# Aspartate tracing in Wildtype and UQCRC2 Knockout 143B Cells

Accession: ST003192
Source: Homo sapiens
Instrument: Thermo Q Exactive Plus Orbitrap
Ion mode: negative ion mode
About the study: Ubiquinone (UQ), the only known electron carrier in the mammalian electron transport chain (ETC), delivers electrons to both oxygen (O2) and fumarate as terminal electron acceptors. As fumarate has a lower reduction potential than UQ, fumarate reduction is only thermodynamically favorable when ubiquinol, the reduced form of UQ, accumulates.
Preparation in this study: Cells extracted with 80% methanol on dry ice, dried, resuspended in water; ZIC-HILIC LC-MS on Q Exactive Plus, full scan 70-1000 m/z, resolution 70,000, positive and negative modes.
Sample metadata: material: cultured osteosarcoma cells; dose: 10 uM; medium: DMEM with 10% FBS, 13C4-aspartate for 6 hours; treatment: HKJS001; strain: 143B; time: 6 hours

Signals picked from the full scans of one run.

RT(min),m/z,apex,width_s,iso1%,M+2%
4.36,139.039,2.6e4,19,-,-
4.36,172.097,2.5e4,57,-,-
4.36,162.066,2.5e4,6,-,-
4.36,178.086,2.3e4,7,-,-
4.36,99.018,2.3e4,13,-,-
4.38,134.035,4.4e4,12,-,-
4.38,148.050,4.2e4,15,-,-
4.38,100.039,3.6e4,64,-,-
4.38,186.077,2.6e4,7,-,-
4.38,97.064,2.3e4,6,-,-
4.41,236.059,5.3e4,21,-,-
4.41,201.087,4.9e4,25,-,-
4.41,175.061,2.7e4,10,-,-
4.43,262.067,6.9e4,32,-,-
4.43,175.024,3.5e4,17,-,-
4.43,96.976,2.8e4,20,-,-
4.43,113.034,2.6e4,7,-,-
4.43,157.058,2.3e4,13,-,-
4.46,107.049,1.3e5,119,-,-
4.46,165.018,4.1e4,122,-,-
4.46,125.899,3.8e4,10,-,-
4.46,429.128,2.5e4,36,-,-
4.48,152.070,3.8e4,174,-,-
4.48,218.207,3.6e4,12,-,-
4.48,218.120,3.1e4,7,-,-
4.48,109.028,3.0e4,10,-,-
4.48,218.138,2.6e4,6,-,-
4.50,93.030,3.0e4,6,-,-
4.50,152.107,2.5e4,20,-,-
4.53,344.024,2.8e4,26,-,-
4.53,207.138,2.5e4,7,-,-
4.53,103.997,2.3e4,10,-,-
4.55,87.007,2.3e5,33,-,-
4.55,74.023,1.3e5,62,-,-
4.55,147.084,5.2e4,17,-,-
4.55,125.899,4.2e4,7,-,-
4.55,105.018,3.6e4,125,-,-
4.55,134.864,2.8e4,12,-,-
4.55,173.045,2.6e4,6,-,-
4.55,156.138,2.4e4,9,-,-
4.56,493.134,3.8e4,18,-,-
4.58,101.023,1.9e5,32,-,-
4.58,439.219,8.4e4,17,-,-
4.58,226.088,7.8e4,19,-,-
4.58,157.129,7.6e4,7,-,-
4.58,274.023,4.6e4,19,-,-
4.58,162.957,3.9e4,77,-,-
4.58,99.080,2.6e4,26,-,-
4.58,318.028,1.9e5,27,-,-
4.58,467.181,3.0e4,14,21,-
4.58,489.163,3.0e4,20,21,-
4.60,256.059,6.8e4,25,-,-
4.60,456.235,5.4e4,29,40,-
4.60,481.178,5.0e4,23,-,-
4.60,81.044,3.5e4,32,-,-
4.60,530.279,3.3e4,33,-,-
4.60,180.991,3.3e4,45,-,-
4.60,141.018,3.2e4,32,-,-
4.60,72.008,2.9e4,13,-,-
4.60,128.070,2.9e4,13,-,-
4.60,330.086,2.4e4,15,-,-
4.60,201.148,2.3e4,12,-,-
4.60,444.203,9.7e4,17,-,-
4.60,549.173,3.3e4,19,29,-
4.62,321.080,6.6e4,29,-,-
4.62,114.935,5.3e4,33,-,-
4.62,544.294,4.5e4,29,43,-
4.62,112.970,4.2e4,10,-,-
4.62,92.024,3.7e4,35,-,-
4.62,451.173,3.4e4,26,-,-
4.62,399.057,3.1e4,28,-,-
4.62,187.060,2.8e4,32,-,-
4.62,149.059,2.6e4,9,-,-
4.62,208.097,2.6e4,14,-,-
4.62,243.103,2.5e4,16,-,-
4.63,475.169,7.3e4,17,-,-
4.63,670.284,5.4e4,17,38,-
4.63,240.072,3.2e4,22,-,-
4.65,109.039,2.1e5,14,-,-
4.65,145.050,1.1e5,6,-,-
4.65,91.029,8.9e4,13,-,-
4.65,400.054,8.2e4,31,-,-
4.65,118.040,6.7e4,4,-,-
4.65,254.079,6.2e4,19,-,-
4.65,130.040,5.9e4,7,-,-
4.65,217.998,5.4e4,17,-,-
4.65,150.066,5.0e4,14,-,-
4.65,316.080,4.9e4,23,-,-
4.65,105.044,4.7e4,7,-,-
4.65,82.040,4.6e4,12,-,-
4.65,282.102,4.2e4,4,-,-
4.65,100.002,3.2e4,12,-,-
4.65,91.039,2.9e4,16,-,-
4.65,700.287,2.8e4,7,-,-
4.65,198.113,2.5e4,10,-,-
4.65,163.075,2.4e4,17,-,-
4.65,460.199,1.1e5,19,22,-
4.65,244.099,7.7e4,20,-,-
4.65,678.293,2.7e4,17,48,28
4.67,322.076,2.2e5,31,-,-
4.67,219.100,1.3e5,22,-,-
4.67,218.088,1.1e5,12,-,-
4.67,430.194,6.8e4,19,-,-
4.67,204.087,6.1e4,20,-,-
4.67,125.899,4.9e4,10,-,-
4.67,228.126,2.3e4,4,-,-
4.70,407.146,7.3e4,35,19,-
4.70,218.120,4.9e4,7,-,-
4.70,156.110,3.0e4,7,-,-
4.70,103.997,2.9e4,14,-,-
4.70,640.278,2.7e4,29,-,-
4.72,307.112,5.4e4,23,28,-
4.72,338.062,4.1e4,23,-,-
4.72,126.091,3.3e4,114,-,-
4.72,96.976,2.8e4,9,-,-
4.72,319.029,2.8e4,27,-,-
4.72,323.079,2.6e4,25,-,-
4.72,102.063,2.4e4,9,-,-
4.72,157.186,2.4e4,25,-,-
4.72,227.092,2.3e4,39,-,-
4.72,303.080,1.1e5,32,-,-
4.72,283.278,2.3e4,22,-,-
4.74,90.008,1.9e5,39,-,-
4.74,139.006,7.3e4,36,-,-
4.74,392.068,3.5e4,28,-,-
4.74,127.014,3.3e4,119,-,-
4.74,173.045,3.2e4,9,-,-
4.74,175.023,3.0e4,7,-,-
4.77,112.050,1.2e5,17,-,-
4.77,153.054,3.3e4,201,-,-
4.77,238.001,2.9e4,16,-,-
4.79,130.050,1.9e5,12,-,-
4.79,133.049,4.6e4,19,-,-
4.79,108.020,4.3e4,6,-,-
4.79,186.084,2.6e4,6,-,-
4.79,143.914,2.3e4,6,-,-
4.80,427.146,2.6e4,9,-,-
4.82,405.163,1.1e5,9,19,-
4.82,134.893,7.6e4,25,-,-
4.82,125.899,6.9e4,20,-,-
4.82,144.065,4.6e4,36,-,-
4.82,186.157,3.6e4,7,-,-
4.82,93.030,3.5e4,16,-,-
4.82,187.107,3.1e4,30,-,-
4.82,177.091,2.7e4,16,-,-
4.82,119.034,2.6e4,22,-,-
4.82,154.050,2.6e4,13,-,-
4.82,140.034,2.6e4,17,-,-
4.82,93.000,2.5e4,14,-,-
4.84,87.044,2.3e5,282,-,-
4.84,98.023,2.0e5,65,-,-
4.84,146.023,1.6e5,312,-,-
4.84,144.029,1.0e5,17,-,-
4.84,139.006,8.3e4,6,-,-
4.84,157.116,7.7e4,10,-,-
4.84,204.063,7.7e4,14,-,-
4.84,99.080,3.6e4,26,-,-
4.84,107.043,3.6e4,6,-,-
4.84,190.036,3.2e4,13,-,-
4.84,369.130,3.1e4,13,27,-
4.84,82.040,3.0e4,9,-,-
4.84,187.060,2.9e4,10,-,-
4.84,227.071,2.3e4,4,-,-
4.86,83.024,1.5e5,6,-,-
4.86,353.115,6.4e4,13,-,-
4.86,148.050,6.3e4,6,-,-
4.86,338.036,5.1e4,13,-,-
4.86,72.008,3.3e4,29,-,-
4.86,79.956,3.2e4,45,-,-
4.86,99.018,3.1e4,23,-,-
4.86,124.050,3.0e4,12,-,-
4.86,183.065,2.4e4,32,-,-
4.89,166.017,2.2e5,16,-,-
4.89,216.087,2.0e5,14,-,-
4.89,375.159,1.2e5,15,-,-
4.89,148.047,4.4e4,14,-,-
4.89,149.059,3.0e4,12,-,-
4.89,164.107,2.6e4,45,-,-
4.89,197.081,2.5e4,12,-,-
4.91,146.045,1.8e5,16,-,-
4.91,351.132,1.6e5,13,22,-
4.91,157.128,7.7e4,20,-,-
4.91,385.070,5.5e4,13,-,-
4.91,156.065,5.4e4,180,-,-
4.91,130.058,2.4e4,15,-,-
4.94,84.950,1.2e5,19,-,-
4.94,249.049,8.3e4,16,15,-
4.94,139.006,5.7e4,6,-,-
4.94,163.039,4.5e4,19,-,-
4.94,144.073,3.0e4,55,-,-
4.94,166.077,2.9e4,12,-,-
4.94,208.097,2.4e4,9,-,-
4.96,123.901,1.7e5,412,-,-
4.96,157.115,7.0e4,23,-,-
4.96,172.060,4.3e4,19,-,-
4.96,108.020,4.2e4,13,-,-
4.96,152.034,3.2e4,16,-,-
4.96,127.896,3.2e4,10,-,-
4.96,201.076,3.0e4,64,-,-
4.96,150.055,2.4e4,13,-,-
4.96,356.159,2.3e4,13,-,-
4.98,130.040,4.9e4,7,-,-
4.98,118.040,4.5e4,7,-,-
4.98,116.933,3.1e4,32,-,-
4.98,283.279,2.3e4,22,-,-
5.01,182.053,5.2e4,16,-,-
5.01,134.046,3.1e4,29,-,-
5.03,92.024,5.1e4,9,-,-
5.03,343.072,4.9e4,23,-,-
5.03,105.044,4.1e4,7,-,-
5.03,148.050,3.5e4,6,-,-
5.03,156.138,3.4e4,41,-,-
5.03,128.070,2.9e4,20,-,-
5.03,124.050,2.8e4,15,-,-
5.03,97.064,2.8e4,35,-,-
5.03,149.008,2.7e4,7,-,-
5.03,144.055,2.6e4,7,-,-
5.03,156.110,2.5e4,19,-,-
5.06,91.029,6.3e4,10,-,-
5.06,150.066,4.5e4,6,-,-
5.06,134.035,4.4e4,9,-,-
5.06,107.043,3.8e4,7,-,-
5.06,147.066,3.1e4,6,-,-
5.06,184.061,2.4e4,7,-,-
5.06,163.075,2.4e4,23,-,-
5.06,186.077,2.3e4,7,-,-
5.06,139.111,2.3e4,7,-,-
5.08,288.120,3.7e4,22,-,-
5.08,187.107,3.1e4,16,-,-
5.08,149.059,3.1e4,10,-,-
5.11,114.935,5.2e4,19,-,-
5.11,237.870,3.9e4,46,-,-
5.11,211.169,2.8e4,35,-,-
5.11,92.927,2.7e4,15,-,-
5.13,355.097,6.3e4,44,-,-
5.13,236.870,3.0e4,45,-,-
5.13,167.053,2.8e4,33,-,-
5.13,179.070,2.6e4,29,-,-
5.13,133.086,2.4e4,12,-,-
5.13,312.011,3.3e4,26,-,-
5.15,206.046,1.3e5,54,-,-
5.15,168.049,1.2e5,295,-,-
5.15,108.020,4.4e4,9,-,-
5.15,126.091,3.5e4,55,-,-
5.15,186.157,3.1e4,67,-,-
5.15,139.039,2.9e4,6,-,-
5.15,105.054,2.8e4,15,-,-
5.18,98.023,1.9e5,15,-,-
5.18,157.129,7.8e4,22,-,-
5.18,91.039,4.5e4,45,-,-
5.18,117.927,3.9e4,41,-,-
5.18,198.953,3.1e4,29,-,-
5.18,84.989,2.8e4,15,-,-
5.18,142.094,2.8e4,19,-,-
5.18,150.055,2.8e4,12,-,-
5.18,204.912,2.7e4,6,-,-
5.18,286.013,2.6e4,43,-,-
5.20,138.055,2.9e4,6,-,-
5.23,91.021,2.4e5,6,-,-
5.23,222.043,6.1e4,15,-,-
5.23,120.044,3.6e4,52,-,-
5.23,162.958,2.8e4,15,-,-
5.23,245.038,2.4e4,9,-,-
5.23,328.044,2.3e4,17,-,-
5.23,283.279,2.3e4,29,-,-
5.25,90.008,1.8e5,10,-,-
5.25,116.034,7.3e4,26,-,-
5.25,79.956,3.3e4,17,-,-
5.28,101.023,2.1e5,26,-,-
5.28,157.115,7.2e4,35,-,-
5.28,163.061,5.2e4,42,-,-
5.28,134.035,4.2e4,15,-,-
5.28,82.040,4.0e4,19,-,-
5.28,133.051,3.0e4,6,-,-
5.28,94.992,2.4e4,9,-,-
5.28,162.066,2.3e4,6,-,-
5.30,130.094,1.5e5,12,-,-
5.30,199.037,5.4e4,16,-,-
5.30,201.087,4.7e4,17,-,-
5.30,105.044,4.2e4,12,-,-
5.30,107.043,3.7e4,6,-,-
5.30,195.138,3.5e4,71,-,-
5.30,258.109,3.1e4,14,-,-
5.30,272.018,2.9e4,28,-,-
5.30,214.188,2.9e4,12,-,-
5.30,144.055,2.6e4,6,-,-
5.30,126.018,2.4e4,7,-,-
5.30,208.097,2.4e4,16,-,-
5.32,188.077,5.7e4,29,-,-
5.32,131.083,5.1e4,12,-,-
5.32,132.090,4.2e4,36,-,-
5.32,95.024,4.0e4,42,-,-
5.32,381.155,3.5e4,32,-,-
5.32,141.018,3.3e4,49,-,-
5.32,128.070,3.0e4,9,-,-
5.32,246.057,3.0e4,20,-,-
5.32,135.030,2.8e4,6,-,-
5.32,310.129,2.5e4,42,-,-
5.32,157.058,2.3e4,9,-,-
5.35,125.898,6.9e4,6,-,-
5.35,234.872,3.6e4,46,-,-
5.35,204.017,2.4e4,10,-,-
5.35,232.924,3.2e4,20,-,-
5.37,283.164,1.5e5,18,19,-
5.37,317.101,6.6e4,14,17,46
5.37,114.935,5.3e4,7,-,-
5.37,192.102,5.1e4,374,-,-
5.37,89.025,4.7e4,9,-,-
5.37,164.115,3.8e4,164,-,-
5.37,319.130,3.0e4,13,-,-
5.37,195.905,2.9e4,31,-,-
5.37,220.100,2.7e4,6,-,-
5.37,113.096,2.5e4,19,-,-
5.40,90.008,1.7e5,7,-,-
5.40,377.142,8.8e4,52,-,-
5.40,187.041,6.9e4,13,-,-
5.40,215.064,6.7e4,29,-,-
5.40,226.083,4.2e4,10,-,-
5.40,239.871,3.5e4,6,-,-
5.40,97.064,2.8e4,28,-,-
5.40,100.932,2.5e4,12,-,-
5.40,184.061,2.4e4,10,-,-
5.40,270.975,3.6e4,12,-,-
5.42,172.957,1.8e5,33,-,-
5.42,132.055,1.7e5,15,-,-
5.42,83.024,1.4e5,29,-,-
5.42,154.946,1.2e5,35,-,-
5.42,146.045,1.2e5,17,-,-
5.42,145.050,7.6e4,39,-,-
5.42,229.082,6.5e4,12,-,-
5.42,150.066,5.8e4,13,-,-
5.42,130.040,5.6e4,12,-,-
5.42,118.040,5.5e4,13,-,-
5.42,304.052,4.5e4,14,-,-
5.42,187.060,3.7e4,45,-,-
5.42,173.045,3.0e4,49,-,-
5.42,242.872,2.9e4,25,-,-
5.42,207.138,2.7e4,12,-,-
5.42,228.070,2.6e4,20,-,-
5.42,113.034,2.4e4,16,-,-
5.42,195.102,2.3e4,7,-,-
5.42,125.034,2.3e4,6,-,-
5.44,341.175,1.4e5,22,-,-
5.44,125.899,5.9e4,10,-,-
5.44,115.919,2.5e4,9,-,-
5.47,89.020,6.4e4,6,-,-
5.47,108.020,5.2e4,12,-,-
5.47,238.869,4.9e4,41,-,-
5.47,170.100,3.7e4,35,-,-
5.47,214.188,3.4e4,32,-,-
5.47,99.924,3.3e4,58,-,-
5.47,105.018,3.1e4,38,-,-
5.47,165.091,2.6e4,20,-,-
5.47,211.169,2.6e4,19,-,-
5.49,139.006,8.4e4,42,-,-
5.49,162.956,3.7e4,58,-,-
5.49,93.030,2.8e4,51,-,-
5.49,140.034,2.5e4,29,-,-
5.49,93.000,2.4e4,7,-,-
5.49,169.133,2.3e4,7,-,-
5.50,330.130,2.4e4,22,-,-
5.52,157.128,7.2e4,14,-,-
5.52,82.040,3.6e4,9,-,-
5.52,79.956,3.6e4,19,-,-
5.52,186.084,2.3e4,46,-,-
5.54,235.039,6.2e4,14,-,-
5.54,219.077,2.6e4,13,-,-
5.57,125.898,4.6e4,17,-,-
5.57,156.102,3.8e4,118,-,-
5.57,148.042,3.2e4,6,-,-
5.57,115.002,2.8e4,22,-,-
5.57,143.914,2.8e4,23,-,-
5.57,99.018,2.5e4,7,-,-
5.59,199.071,3.3e4,19,-,-
5.59,152.001,3.2e4,14,-,-
5.59,163.075,2.5e4,20,-,-
5.59,88.002,2.4e4,14,-,-
5.59,166.086,2.3e4,6,-,-
5.61,121.039,2.3e5,9,-,-
5.61,159.029,3.7e4,36,-,-
5.61,72.008,3.0e4,20,-,-
5.64,281.111,3.5e4,12,-,-
5.64,164.107,2.5e4,19,-,-
5.66,128.029,5.7e4,7,-,-
5.66,131.083,2.8e4,12,-,-
5.66,156.138,2.5e4,9,-,-
5.69,315.049,6.0e4,12,-,-
5.69,339.060,3.4e4,20,-,-
5.69,187.106,2.8e4,29,-,-
5.69,302.060,2.7e4,13,-,-
5.69,448.178,2.6e4,19,-,-
5.69,247.093,2.5e4,13,-,-
5.69,130.058,2.4e4,19,-,-
5.69,132.093,2.3e4,6,-,-
5.69,388.115,2.3e4,14,-,-
5.71,190.009,6.6e4,23,-,-
5.71,114.935,4.4e4,13,-,-
5.71,209.948,3.9e4,12,-,-
5.71,211.169,2.8e4,6,-,-
5.71,179.070,2.6e4,28,-,-
